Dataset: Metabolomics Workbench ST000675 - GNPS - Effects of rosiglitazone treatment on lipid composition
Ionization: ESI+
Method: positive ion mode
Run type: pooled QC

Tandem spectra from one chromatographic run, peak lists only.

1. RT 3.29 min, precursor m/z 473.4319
peaks = [(59.0630, 17), (88.0751, 2), (88.1133, 21), (111.0427, 1), (112.9917, 3), (155.0675, 1), (279.2027, 10), (313.2792, 4), (353.2381, 35), (355.2597, 1), (369.2289, 2), (410.3533, 3), (411.1929, 15), (413.1820, 2), (413.2125, 9), (413.2593, 100), (414.2607, 3), (414.2727, 6), (415.2742, 5), (423.3243, 2), (428.3396, 2), (429.2865, 2), (435.2301, 3), (437.3055, 1), (455.3757, 2), (456.3272, 2), (456.3426, 18), (473.4302, 29)]

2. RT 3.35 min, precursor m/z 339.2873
peaks = [(59.0713, 4), (84.0854, 2), (98.9736, 9), (98.9805, 7), (114.9634, 8), (158.9983, 17), (219.0156, 11), (256.9675, 24), (339.2881, 100)]

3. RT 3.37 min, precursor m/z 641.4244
peaks = [(59.0609, 1), (111.0900, 2), (203.1340, 3), (219.1749, 100), (219.2010, 3), (581.2169, 4), (624.4133, 10), (641.4221, 61)]

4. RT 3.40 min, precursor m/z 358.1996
peaks = [(91.0557, 3), (149.0243, 3), (229.0471, 3), (256.9616, 14), (341.0701, 3), (341.0930, 100), (341.2727, 7)]

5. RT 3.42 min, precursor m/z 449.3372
peaks = [(59.0640, 40), (238.9532, 5), (391.2030, 3), (393.0672, 3), (449.3374, 100)]

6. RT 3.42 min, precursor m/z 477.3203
peaks = [(459.3446, 11), (477.3217, 100)]

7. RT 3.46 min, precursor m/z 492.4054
peaks = [(60.0827, 2), (88.1156, 1), (102.1271, 48), (251.0428, 20), (269.1541, 1), (284.9154, 1), (307.1104, 30), (363.1749, 84), (369.0088, 3), (397.0772, 9), (397.0913, 3), (399.0681, 8), (405.2354, 3), (411.0908, 2), (411.1117, 20), (419.2342, 50), (457.1706, 13), (475.2056, 3), (475.2969, 100), (492.4085, 42)]

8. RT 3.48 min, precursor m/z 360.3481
peaks = [(55.0596, 2), (59.0618, 2), (69.0768, 3), (77.0396, 4), (83.0927, 3), (85.0266, 2), (85.1054, 1), (88.1155, 2), (93.0568, 4), (97.1042, 8), (105.0347, 23), (127.0368, 1), (139.1463, 2), (163.0758, 100), (240.0925, 2), (240.9944, 5), (265.2488, 3), (279.1869, 1), (279.2270, 3), (301.1514, 2), (343.0958, 24), (343.1201, 5), (343.1575, 37), (343.3192, 26), (360.3429, 30)]

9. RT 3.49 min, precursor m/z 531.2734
peaks = [(119.0847, 43), (133.0634, 8), (279.1233, 2), (397.1904, 11), (487.2362, 2), (531.2710, 100)]

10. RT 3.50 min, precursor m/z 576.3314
peaks = [(119.0852, 27), (133.0647, 7), (135.0808, 3), (263.1368, 5), (307.1245, 1), (397.1785, 5), (397.2023, 10), (397.2198, 3), (411.1931, 2), (531.2742, 100), (576.3356, 94)]

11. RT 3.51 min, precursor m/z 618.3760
peaks = [(88.1154, 17), (119.0903, 4), (558.2206, 8), (618.3815, 100)]

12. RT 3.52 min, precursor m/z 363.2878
peaks = [(57.0720, 2), (139.0426, 3), (149.0270, 6), (217.9288, 4), (240.9462, 8), (241.0350, 2), (242.9474, 10), (251.0489, 10), (259.0458, 8), (303.0908, 2), (319.0382, 2), (363.2897, 100)]

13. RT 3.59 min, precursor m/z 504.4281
peaks = [(59.0623, 4), (133.0641, 1), (164.0829, 5), (165.0901, 8), (185.1335, 2), (189.0971, 2), (313.2675, 2), (321.2871, 4), (323.2215, 1), (337.2265, 2), (339.2939, 4), (407.3458, 1), (421.1974, 1), (428.3646, 100), (446.3773, 47), (469.3499, 5), (486.3755, 2), (487.2602, 2), (487.2801, 2), (504.4273, 43)]

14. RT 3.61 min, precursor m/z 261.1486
peaks = [(98.9768, 100), (99.9766, 13), (140.0031, 38), (159.0334, 8), (159.9964, 33), (201.0610, 9), (244.1230, 10)]

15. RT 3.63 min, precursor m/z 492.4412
peaks = [(102.1316, 61), (251.0472, 48), (307.1073, 28), (307.1258, 5), (340.9910, 21), (363.1708, 100), (363.1959, 16), (369.0204, 53), (411.0932, 38), (419.2200, 12), (419.2297, 18), (475.2979, 100)]

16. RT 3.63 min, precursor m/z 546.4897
peaks = [(100.1114, 27), (335.2942, 100)]

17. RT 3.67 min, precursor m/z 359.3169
peaks = [(152.0634, 2), (153.0719, 6), (165.0690, 2), (216.0803, 2), (216.9463, 4), (227.0735, 4), (229.0945, 4), (230.0407, 3), (236.0398, 4), (257.9236, 3), (267.2679, 4), (275.1933, 2), (298.9466, 12), (314.1410, 10), (341.0775, 2), (341.1126, 6), (341.3034, 6), (341.3186, 3), (342.0964, 100), (342.1268, 4)]

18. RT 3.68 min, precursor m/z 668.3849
peaks = [(165.0296, 4), (241.0633, 1), (353.1862, 13), (539.2414, 4), (595.2927, 18), (606.2586, 3), (651.3565, 100), (668.3767, 17)]

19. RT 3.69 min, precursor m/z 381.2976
peaks = [(154.9276, 4), (214.9583, 4), (214.9966, 32), (245.1089, 18), (260.9767, 60), (381.2921, 100)]

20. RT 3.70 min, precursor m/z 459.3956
peaks = [(59.0623, 18), (69.0488, 9), (459.3897, 100)]

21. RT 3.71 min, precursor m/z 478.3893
peaks = [(88.1139, 100), (478.3918, 58)]

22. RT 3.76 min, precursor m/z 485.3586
peaks = [(172.9768, 7), (214.9885, 6), (215.0206, 3), (425.0407, 6), (485.3584, 100)]

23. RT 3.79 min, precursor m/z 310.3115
peaks = [(59.0585, 2), (69.0743, 3), (88.1135, 3), (101.0621, 9), (121.1000, 2), (139.0563, 1), (149.0294, 3), (149.0630, 2), (149.1003, 3), (153.0899, 1), (155.1244, 2), (163.0789, 1), (165.0294, 1), (166.1232, 7), (181.0956, 3), (185.1068, 3), (209.1089, 2), (209.1217, 3), (210.1280, 2), (225.1443, 2), (225.1761, 2), (225.1941, 2), (227.1543, 2), (237.1136, 12), (250.1778, 3), (251.1392, 1), (251.1660, 1), (265.1788, 6), (266.1769, 2), (268.1308, 2), (268.1681, 3), (275.1663, 1), (293.1735, 71), (293.2034, 9), (295.1743, 1), (310.3105, 100)]

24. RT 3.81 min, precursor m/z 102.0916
peaks = [(53.0083, 1), (58.0674, 12), (60.0479, 100), (60.0842, 21), (72.0857, 5), (74.0999, 7), (84.0842, 4), (102.0933, 93)]

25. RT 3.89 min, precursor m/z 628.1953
peaks = [(73.0478, 3), (147.0645, 2), (149.0468, 3), (207.0318, 9), (223.0626, 26), (241.0742, 4), (250.9698, 1), (265.0230, 2), (266.9990, 25), (268.9744, 1), (281.0515, 25), (297.0823, 6), (341.0182, 18), (355.0703, 99), (371.1002, 100), (389.1182, 1), (429.0897, 18), (445.1184, 25), (577.1312, 3), (593.1584, 9), (611.1481, 2), (611.1776, 2), (628.1934, 65)]

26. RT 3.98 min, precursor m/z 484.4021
peaks = [(133.0858, 2), (145.0918, 4), (331.1879, 10), (407.3377, 25), (443.3382, 60), (449.3490, 11), (449.3954, 8), (484.4028, 100)]

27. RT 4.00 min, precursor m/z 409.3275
peaks = [(71.0859, 5), (113.1373, 12), (121.0256, 6), (122.0269, 4), (149.0254, 96), (150.0217, 25), (150.0306, 7), (167.0379, 19), (168.0328, 5), (261.1522, 9), (279.1548, 12), (280.1598, 22), (392.2858, 72), (409.3233, 100)]

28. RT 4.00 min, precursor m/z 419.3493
peaks = [(71.0894, 7), (149.0211, 99), (365.3190, 47), (419.3508, 100)]

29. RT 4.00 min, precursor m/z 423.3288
peaks = [(88.1078, 5), (156.9570, 6), (165.0915, 15), (205.1292, 7), (214.9915, 15), (257.0413, 17), (268.1701, 4), (363.0752, 2), (423.3260, 100)]

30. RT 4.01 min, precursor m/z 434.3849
peaks = [(84.0815, 4), (311.2935, 100), (351.1772, 6), (399.2785, 6), (417.1686, 6), (417.2609, 2), (417.2825, 4), (417.3527, 32), (417.3768, 4), (434.3815, 43)]
